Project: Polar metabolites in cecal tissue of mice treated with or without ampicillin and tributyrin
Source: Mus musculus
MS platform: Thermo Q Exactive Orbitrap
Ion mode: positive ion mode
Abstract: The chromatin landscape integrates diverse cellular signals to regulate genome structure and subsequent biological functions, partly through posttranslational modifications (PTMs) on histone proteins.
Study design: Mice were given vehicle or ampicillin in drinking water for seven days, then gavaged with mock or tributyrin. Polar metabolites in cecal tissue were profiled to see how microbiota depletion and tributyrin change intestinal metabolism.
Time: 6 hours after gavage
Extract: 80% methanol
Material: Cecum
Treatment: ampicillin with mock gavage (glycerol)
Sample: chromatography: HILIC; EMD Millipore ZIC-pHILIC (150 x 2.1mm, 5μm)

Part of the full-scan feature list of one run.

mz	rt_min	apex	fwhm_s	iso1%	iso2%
262.852	18.56	2.1e5	17	-	-
98.926	18.56	1.9e5	23	-	-
344.798	18.56	1.1e5	19	-	-
268.809	18.56	9.9e4	13	-	-
214.840	18.56	7.3e4	13	-	-
138.919	18.59	8.0e5	27	-	-
79.990	18.59	6.7e5	31	-	-
314.787	18.59	5.3e5	19	-	-
376.788	18.59	4.4e5	19	-	-
234.840	18.59	4.1e5	21	-	-
180.871	18.59	2.8e5	23	-	-
72.980	18.59	1.9e5	13	-	-
316.785	18.59	1.7e5	19	-	-
174.896	18.59	1.5e5	30	-	-
212.852	18.59	1.1e5	23	-	-
124.923	18.62	4.1e5	31	-	-
360.793	18.62	1.3e5	19	-	-
476.744	18.63	2.4e5	19	6	46
514.700	18.63	1.5e5	21	-	-
676.656	18.63	1.3e5	23	11	61
460.749	18.63	1.1e5	19	5	43
776.612	18.63	7.4e4	21	11	65
268.946	18.66	5.9e5	15	7	14
260.837	18.66	3.9e5	21	-	-
306.902	18.66	2.1e5	17	-	-
316.803	18.66	1.8e5	19	-	-
378.786	18.66	1.7e5	19	-	-
140.917	18.66	1.4e5	25	-	-
262.835	18.66	1.3e5	19	-	-
206.886	18.66	1.2e5	25	-	-
322.837	18.66	9.4e4	17	-	-
576.700	18.66	2.2e5	19	7	50
638.701	18.66	1.7e5	19	8	52
452.699	18.66	9.6e4	21	5	51
516.698	18.66	7.6e4	21	6	21
338.832	18.69	2.1e5	21	-	-
230.990	18.69	1.6e5	19	-	-
334.012	18.69	8.7e4	34	-	-
243.981	18.72	1.5e5	36	-	-
560.727	18.76	9.5e4	12	7	45
498.726	18.76	7.7e4	12	-	-
344.819	18.78	7.1e4	10	-	-
460.770	18.79	8.4e4	13	-	-
244.863	18.82	3.6e5	12	-	-
298.813	18.82	3.2e5	12	-	-
246.878	18.82	2.0e5	13	-	-
72.981	18.82	1.8e5	23	-	-
300.829	18.82	1.5e5	13	-	-
360.814	18.82	1.3e5	13	-	-
300.811	18.82	1.0e5	12	-	-
246.861	18.82	8.9e4	12	-	-
290.928	18.82	8.9e4	12	-	-
328.824	18.82	7.2e4	13	-	-
482.752	18.82	7.7e4	10	-	-
544.752	18.82	7.4e4	10	-	-
260.858	18.85	4.0e5	12	-	-
282.839	18.85	4.0e5	12	-	-
190.912	18.85	2.4e5	12	-	-
218.866	18.85	2.1e5	13	-	-
252.972	18.85	1.9e5	13	-	-
344.840	18.85	1.9e5	10	-	-
312.850	18.85	1.1e5	13	-	-
284.838	18.85	9.9e4	10	-	-
262.856	18.85	7.9e4	8	-	-
274.873	18.85	7.4e4	12	-	-
328.845	18.85	7.1e4	10	-	-
466.778	18.86	8.1e4	10	-	-
228.889	18.88	4.6e5	13	-	-
202.892	18.88	1.9e5	13	-	-
284.855	18.88	1.9e5	13	-	-
350.827	18.88	9.1e4	10	-	-
366.822	18.88	9.1e4	10	-	-
106.950	18.91	6.1e5	17	-	-
80.954	18.91	5.9e5	17	-	-
100.075	18.91	5.9e5	17	-	-
266.866	18.91	5.8e5	13	-	-
268.881	18.91	3.5e5	10	-	-
230.904	18.91	3.3e5	13	-	-
122.945	18.91	3.1e5	17	-	-
106.971	18.91	2.4e5	8	-	-
130.086	18.91	2.4e5	35	-	-
328.866	18.91	2.1e5	12	-	-
244.884	18.91	1.9e5	12	-	-
296.876	18.91	1.7e5	13	-	-
350.848	18.91	1.1e5	13	-	-
215.016	18.91	9.5e4	27	-	-
268.864	18.91	8.6e4	12	-	-
312.871	18.91	7.7e4	12	-	-
258.899	18.91	7.6e4	12	-	-
274.954	18.91	7.3e4	13	-	-
450.804	18.92	8.7e4	12	-	-
104.107	18.94	2.2e5	40	-	-
158.165	18.94	1.5e5	40	-	-
334.853	18.94	1.2e5	12	-	-
146.943	18.94	9.2e4	17	-	-
306.858	18.94	7.6e4	10	-	-
284.876	18.94	7.2e4	12	-	-
214.930	18.98	6.0e5	15	-	-
212.915	18.98	5.8e5	15	-	-
228.910	18.98	2.2e5	15	-	-
